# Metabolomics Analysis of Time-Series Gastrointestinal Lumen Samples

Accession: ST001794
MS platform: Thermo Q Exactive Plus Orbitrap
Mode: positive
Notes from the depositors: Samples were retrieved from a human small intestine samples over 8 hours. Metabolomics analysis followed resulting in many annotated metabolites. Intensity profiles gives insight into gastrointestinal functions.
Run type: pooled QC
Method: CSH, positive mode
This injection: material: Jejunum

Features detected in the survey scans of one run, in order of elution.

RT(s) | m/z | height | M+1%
376 | 816.6594 | 1.9e5 | 81
376 | 838.6418 | 3.8e5 | 48
376 | 320.2574 | 3.4e5 | -
376 | 472.9039 | 3.4e5 | -
376 | 552.6375 | 2.0e5 | -
376 | 534.8748 | 1.9e5 | -
376 | 258.0987 | 1.9e5 | -
377 | 420.8866 | 3.4e5 | -
377 | 579.4411 | 2.7e5 | -
377 | 558.5117 | 2.4e5 | 43
377 | 213.2288 | 1.7e5 | -
377 | 258.1507 | 1.6e5 | -
377 | 530.8627 | 1.6e5 | -
377 | 540.8916 | 3.6e5 | -
377 | 214.1095 | 3.0e5 | -
377 | 810.6019 | 2.5e5 | 41
377 | 608.8791 | 2.1e5 | -
377 | 196.1809 | 1.8e5 | -
377 | 198.1965 | 1.5e5 | -
378 | 214.1474 | 6.8e5 | -
378 | 214.0331 | 7.1e5 | -
378 | 424.8984 | 2.0e5 | -
379 | 214.0678 | 2.0e5 | -
379 | 278.8945 | 1.8e5 | -
379 | 214.1162 | 1.7e5 | -
379 | 214.0613 | 1.5e5 | -
380 | 139.1235 | 6.6e5 | -
380 | 214.9574 | 1.6e5 | -
380 | 186.2224 | 1.5e5 | -
380 | 584.5273 | 8.6e5 | 41
380 | 605.4566 | 6.1e5 | 32
381 | 612.5590 | 4.7e5 | 42
381 | 979.7609 | 1.9e5 | 75
381 | 549.4901 | 1.7e5 | -
381 | 214.0303 | 5.3e5 | -
382 | 214.1505 | 6.0e5 | -
382 | 668.6215 | 1.5e5 | 35
382 | 968.4838 | 1.5e5 | -
383 | 449.3391 | 3.5e5 | -
383 | 822.4795 | 1.6e5 | -
383 | 684.2057 | 1.1e6 | 63
383 | 569.4564 | 2.0e5 | 28
383 | 814.6367 | 1.7e5 | -
383 | 435.3234 | 6.8e5 | 36
383 | 660.5592 | 6.4e5 | 49
383 | 832.5086 | 4.5e5 | 53
383 | 900.4967 | 3.3e5 | 42
383 | 564.5011 | 3.1e5 | 49
383 | 592.5295 | 2.7e5 | 33
383 | 681.4877 | 2.4e5 | 59
383 | 579.5372 | 1.8e5 | 57
383 | 890.4670 | 1.4e5 | -
384 | 828.6959 | 1.7e5 | 32
384 | 339.2910 | 1.6e5 | -
384 | 588.5348 | 3.7e5 | -
384 | 566.5530 | 3.1e5 | 50
384 | 688.5907 | 3.0e5 | 55
384 | 196.1808 | 2.0e5 | -
384 | 1208.0077 | 1.6e5 | 89
384 | 198.1967 | 1.5e5 | -
384 | 548.5426 | 1.4e5 | -
385 | 214.0713 | 3.4e5 | -
385 | 694.6372 | 2.5e5 | -
385 | 214.1130 | 1.8e5 | -
385 | 648.5587 | 1.5e5 | -
386 | 612.5499 | 2.7e5 | -
386 | 589.5386 | 1.4e5 | -
386 | 139.1235 | 7.7e5 | -
386 | 214.1456 | 7.3e5 | -
386 | 142.0043 | 3.3e5 | -
386 | 660.5954 | 3.1e5 | -
386 | 315.2113 | 1.7e5 | -
387 | 575.5052 | 2.5e5 | -
387 | 218.9207 | 1.7e5 | -
388 | 214.0645 | 1.4e5 | -
388 | 214.1061 | 4.6e5 | -
389 | 420.8864 | 2.9e5 | -
389 | 1005.7774 | 2.3e5 | 78
389 | 674.6106 | 2.1e5 | -
389 | 680.6213 | 2.0e5 | -
389 | 130.1617 | 1.6e5 | -
389 | 683.4864 | 1.6e5 | 59
389 | 534.8746 | 1.4e5 | -
389 | 576.5091 | 1.4e5 | -
390 | 466.8870 | 1.4e5 | -
390 | 488.8743 | 2.1e5 | -
392 | 600.5222 | 4.9e5 | -
392 | 350.2554 | 1.9e5 | -
392 | 696.6519 | 1.8e5 | 33
392 | 180.1602 | 1.4e5 | -
392 | 339.2904 | 8.0e5 | 27
392 | 628.5536 | 4.3e5 | 49
392 | 142.0043 | 4.0e5 | -
392 | 699.4731 | 3.7e5 | 30
392 | 160.3754 | 3.7e5 | -
392 | 1031.7934 | 3.6e5 | 74
392 | 777.4894 | 3.3e5 | -
392 | 214.1096 | 3.1e5 | -
392 | 159.1409 | 2.5e5 | -
392 | 160.3797 | 2.2e5 | -
392 | 605.4773 | 2.2e5 | -
392 | 450.3595 | 2.0e5 | -
392 | 913.4648 | 1.8e5 | -
392 | 159.3876 | 1.7e5 | -
392 | 670.6005 | 1.7e5 | -
392 | 711.5079 | 1.7e5 | -
392 | 160.6265 | 1.5e5 | -
392 | 835.4481 | 1.4e5 | -
392 | 684.6162 | 1.4e5 | -
393 | 619.5310 | 9.5e5 | 50
393 | 337.2747 | 5.9e5 | 26
393 | 159.1367 | 3.6e5 | -
393 | 195.1235 | 3.1e5 | -
393 | 678.6060 | 2.3e5 | 59
393 | 845.4774 | 2.1e5 | 64
393 | 677.5858 | 1.9e5 | -
393 | 692.6214 | 7.9e5 | 60
393 | 650.5745 | 2.8e5 | 50
393 | 166.1446 | 1.5e5 | -
394 | 709.5010 | 1.0e6 | 48
394 | 663.5699 | 9.2e5 | -
394 | 214.1443 | 4.2e5 | -
394 | 192.1391 | 2.0e5 | -
394 | 304.1758 | 2.0e5 | -
395 | 135.1021 | 5.6e5 | -
395 | 213.2284 | 1.8e5 | -
395 | 196.1809 | 1.7e5 | -
395 | 159.0272 | 1.4e5 | -
396 | 214.1019 | 1.0e6 | -
396 | 214.1475 | 7.5e5 | -
396 | 158.0353 | 1.4e5 | -
397 | 214.0714 | 3.3e5 | -
397 | 449.3393 | 2.7e5 | -
397 | 577.4825 | 2.2e5 | -
397 | 196.1622 | 1.5e5 | -
398 | 356.9108 | 3.1e5 | -
398 | 841.6602 | 1.6e5 | -
398 | 866.6724 | 1.4e5 | -
399 | 565.5691 | 1.1e6 | 42
399 | 610.6273 | 4.9e5 | 42
399 | 198.1776 | 3.2e5 | -
399 | 818.6752 | 1.4e5 | -
400 | 587.5511 | 4.8e5 | 45
400 | 666.6902 | 4.3e5 | 45
400 | 652.6745 | 4.0e5 | 44
400 | 620.5643 | 2.9e5 | -
400 | 214.0290 | 2.9e5 | -
400 | 840.6574 | 2.8e5 | -
400 | 592.5323 | 2.7e5 | 43
400 | 466.8871 | 2.2e5 | -
400 | 598.4911 | 1.5e5 | -
400 | 214.1494 | 6.7e5 | -
400 | 415.2742 | 2.5e5 | -
400 | 548.5064 | 1.6e5 | 30
400 | 553.4611 | 1.5e5 | 20
401 | 216.9236 | 5.2e5 | -
401 | 225.2101 | 3.2e5 | -
401 | 603.4987 | 3.5e5 | 59
401 | 158.0198 | 1.4e5 | -
401 | 173.0793 | 1.4e5 | -
401 | 210.0593 | 1.4e5 | -
402 | 214.0318 | 6.9e5 | 11
402 | 530.8629 | 1.8e5 | -
403 | 429.2419 | 9.0e5 | 27
403 | 362.9278 | 7.1e5 | -
403 | 597.4880 | 4.2e5 | -
403 | 667.5302 | 4.0e5 | 43
403 | 803.5472 | 4.0e5 | -
403 | 320.2574 | 3.8e5 | -
403 | 318.2419 | 3.1e5 | -
403 | 662.5747 | 1.9e5 | -
403 | 258.1508 | 1.7e5 | -
403 | 214.1496 | 6.4e5 | -
403 | 472.9040 | 4.4e5 | -
403 | 198.1814 | 3.2e5 | -
404 | 540.8917 | 3.5e5 | -
404 | 293.2489 | 4.1e5 | -
404 | 662.6105 | 1.5e5 | 52
405 | 624.5588 | 4.5e5 | 49
405 | 297.2914 | 1.9e5 | -
405 | 498.9030 | 1.7e5 | -
405 | 645.4886 | 3.3e5 | 44
405 | 679.4339 | 2.3e5 | 47
405 | 724.4914 | 2.2e5 | 61
405 | 717.3893 | 1.7e5 | -
406 | 652.5903 | 1.9e5 | 46
406 | 239.2257 | 1.7e5 | -
406 | 211.1945 | 1.5e5 | -
406 | 218.9207 | 2.0e5 | -
406 | 214.1165 | 1.4e5 | -
407 | 142.0044 | 3.6e5 | -
407 | 608.8794 | 2.8e5 | -
407 | 430.9155 | 6.8e5 | -
407 | 214.0679 | 2.3e5 | -
407 | 804.5502 | 2.2e5 | -
407 | 196.1623 | 1.6e5 | -
407 | 824.6598 | 1.4e5 | -
408 | 336.2522 | 2.1e5 | -
408 | 436.3291 | 1.9e5 | -
408 | 805.5930 | 2.5e5 | -
